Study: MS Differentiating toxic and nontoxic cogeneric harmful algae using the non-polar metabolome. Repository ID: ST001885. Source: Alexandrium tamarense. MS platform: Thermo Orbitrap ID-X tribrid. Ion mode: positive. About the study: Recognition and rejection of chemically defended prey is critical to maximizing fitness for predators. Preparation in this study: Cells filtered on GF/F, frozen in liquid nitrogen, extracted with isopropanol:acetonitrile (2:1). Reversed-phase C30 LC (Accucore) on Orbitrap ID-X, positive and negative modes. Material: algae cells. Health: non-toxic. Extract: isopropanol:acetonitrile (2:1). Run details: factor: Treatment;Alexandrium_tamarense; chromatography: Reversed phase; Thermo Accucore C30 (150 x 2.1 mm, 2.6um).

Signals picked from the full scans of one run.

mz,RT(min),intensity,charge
1646.201,4.04,4.4e5,1
808.651,4.04,4.3e5,1
173.449,4.04,4.2e5,-
628.494,4.05,1.6e6,1
583.433,4.05,1.5e6,1
754.583,4.05,6.6e5,1
772.594,4.05,4.9e5,1
633.449,4.05,3.7e5,-
868.572,4.05,3.6e5,-
749.518,4.06,2.8e6,1
658.508,4.06,2.7e6,1
913.586,4.06,2.1e6,1
845.586,4.06,1.2e6,1
760.557,4.06,1.1e6,1
822.586,4.06,1.0e6,-
852.635,4.06,9.6e5,1
924.692,4.06,3.8e5,-
675.534,4.07,2.6e6,1
867.568,4.07,3.7e5,-
752.604,4.08,9.6e5,1
1194.818,4.08,6.1e5,1
1222.849,4.08,3.3e5,1
817.511,4.09,4.0e5,1
448.451,4.10,5.6e5,1
604.494,4.10,3.4e5,-
684.523,4.11,9.4e5,1
694.496,4.11,3.8e5,1
708.512,4.11,3.4e5,1
701.550,4.12,1.7e6,1
451.462,4.12,9.1e5,1
437.345,4.12,3.5e5,-
709.480,4.13,2.6e6,1
732.556,4.13,2.2e6,1
538.567,4.13,4.6e5,1
552.583,4.13,3.3e5,1
680.525,4.14,5.9e5,-
413.266,4.14,5.3e5,-
780.562,4.15,1.8e6,1
794.578,4.15,5.1e5,-
949.569,4.15,4.9e5,1
731.536,4.15,3.3e5,-
630.509,4.16,2.9e6,1
838.571,4.16,6.1e5,1
658.541,4.16,6.0e5,1
814.619,4.17,2.9e6,1
800.529,4.17,1.9e6,1
635.465,4.17,9.2e5,1
778.547,4.17,7.8e5,1
891.563,4.17,7.0e5,1
936.621,4.17,5.1e5,1
602.514,4.17,4.1e5,1
790.539,4.19,1.8e6,1
930.645,4.20,1.0e6,1
1000.724,4.20,9.8e5,1
958.677,4.20,8.1e5,1
1014.739,4.20,6.6e5,1
764.625,4.20,6.1e5,1
935.601,4.20,3.7e5,1
425.447,4.20,3.1e6,1
512.551,4.20,1.6e6,1
826.620,4.21,1.6e6,1
526.567,4.21,1.0e6,1
764.544,4.22,1.5e6,1
788.565,4.22,8.5e5,1
786.624,4.25,1.1e6,1
790.640,4.25,4.1e5,1
451.462,4.26,3.7e5,-
604.494,4.27,8.2e5,1
753.468,4.27,4.0e5,1
1347.971,4.28,1.4e6,1
436.342,4.28,1.3e6,-
663.499,4.28,9.6e5,1
518.478,4.28,8.2e5,1
701.454,4.28,7.4e5,1
802.619,4.28,7.4e5,1
798.609,4.29,1.6e6,1
707.536,4.29,1.3e6,1
335.258,4.29,5.8e5,1
405.213,4.29,5.5e5,1
1438.024,4.29,4.3e5,1
645.488,4.29,3.9e5,1
591.498,4.29,3.9e5,1
924.692,4.29,3.7e5,1
690.507,4.30,7.3e5,1
651.567,4.30,3.4e5,1
814.619,4.31,3.0e6,1
794.651,4.31,1.2e6,1
810.573,4.31,1.0e6,1
970.683,4.31,9.1e5,1
872.603,4.31,6.1e5,1
786.588,4.31,5.3e5,1
886.619,4.31,5.1e5,1
832.555,4.31,3.8e5,1
768.635,4.32,1.3e6,1
827.599,4.32,6.4e5,1
672.523,4.33,3.1e6,1
716.523,4.33,1.3e6,1
668.619,4.33,7.0e5,1
694.505,4.33,5.6e5,-
716.487,4.33,3.8e5,1
704.604,4.35,3.4e5,1
828.635,4.36,1.9e6,1
416.373,4.36,6.0e5,-
492.405,4.37,6.8e5,-
478.389,4.38,1.5e6,1
935.553,4.38,5.7e5,1
837.553,4.38,4.5e5,1
1448.003,4.39,1.2e6,1
713.514,4.39,9.4e5,1
677.583,4.39,5.6e5,1
800.619,4.39,5.4e5,1
803.483,4.39,5.0e5,1
439.462,4.39,4.6e5,1
715.566,4.40,2.1e6,1
757.552,4.40,1.9e6,1
698.539,4.40,1.2e6,1
385.274,4.40,6.7e5,1
814.635,4.40,4.6e5,1
894.682,4.41,3.4e6,1
751.470,4.41,1.2e6,1
1297.955,4.41,1.1e6,1
392.288,4.41,5.0e5,1
609.528,4.41,4.9e5,-
1032.750,4.41,4.2e5,1
592.650,4.43,1.5e6,1
932.661,4.43,1.3e6,1
960.692,4.43,7.3e5,1
1016.755,4.43,7.2e5,1
1325.003,4.43,5.5e5,1
540.535,4.43,4.0e5,1
1002.739,4.44,1.1e6,1
656.540,4.44,9.9e5,1
635.572,4.44,8.1e5,1
677.619,4.44,7.8e5,1
437.345,4.44,4.3e5,-
691.635,4.44,3.8e5,1
844.666,4.44,3.5e5,-
569.435,4.44,3.2e6,1
761.677,4.44,3.0e6,1
608.525,4.44,1.4e6,1
545.456,4.44,9.1e5,-
965.600,4.44,6.5e5,1
670.556,4.44,6.3e5,1
1147.909,4.45,1.7e6,1
920.697,4.45,6.7e5,1
766.559,4.46,3.0e6,1
563.467,4.46,1.1e6,1
494.566,4.46,7.7e5,1
1180.021,4.46,6.8e5,1
848.625,4.46,6.8e5,1
774.573,4.46,6.7e5,1
601.423,4.46,3.9e5,1
607.504,4.46,3.7e5,1
749.533,4.46,3.5e5,1
809.589,4.46,3.4e5,1
574.510,4.47,1.1e6,1
1174.956,4.47,9.2e5,1
733.645,4.47,8.8e5,1
691.562,4.47,6.6e5,1
1098.715,4.47,5.3e5,1
577.519,4.47,4.9e5,1
634.552,4.47,3.6e5,-
554.493,4.47,3.4e5,1
862.653,4.47,3.3e5,1
771.573,4.48,1.9e6,1
1365.055,4.48,7.3e5,1
1567.116,4.48,7.2e5,1
912.635,4.48,4.9e5,1
1202.003,4.48,4.1e5,1
876.669,4.48,3.4e5,-
656.525,4.49,8.5e5,1
819.513,4.49,7.9e5,1
872.604,4.49,4.9e5,1
611.465,4.49,4.8e5,1
705.578,4.49,3.4e5,1
846.609,4.50,1.1e6,1
606.509,4.50,8.7e5,1
851.564,4.50,7.3e5,1
896.640,4.50,4.6e5,1
907.558,4.50,4.3e5,1
1224.972,4.51,6.3e5,1
634.562,4.51,3.9e5,1
609.449,4.52,2.3e6,1
657.520,4.52,6.1e5,1
173.448,4.52,5.0e5,-
613.483,4.53,2.8e6,1
285.242,4.53,1.8e6,1
651.439,4.53,1.5e6,1
369.352,4.53,1.1e6,1
725.518,4.53,6.9e5,1
668.525,4.53,6.3e5,1
569.457,4.53,3.4e5,1
850.617,4.54,3.4e6,1
1247.940,4.54,3.4e6,1
720.562,4.54,2.6e6,1
595.472,4.54,1.5e6,1
1221.924,4.54,1.4e6,1
682.541,4.54,1.3e6,1
1099.675,4.54,4.2e5,1
918.605,4.54,3.3e5,-
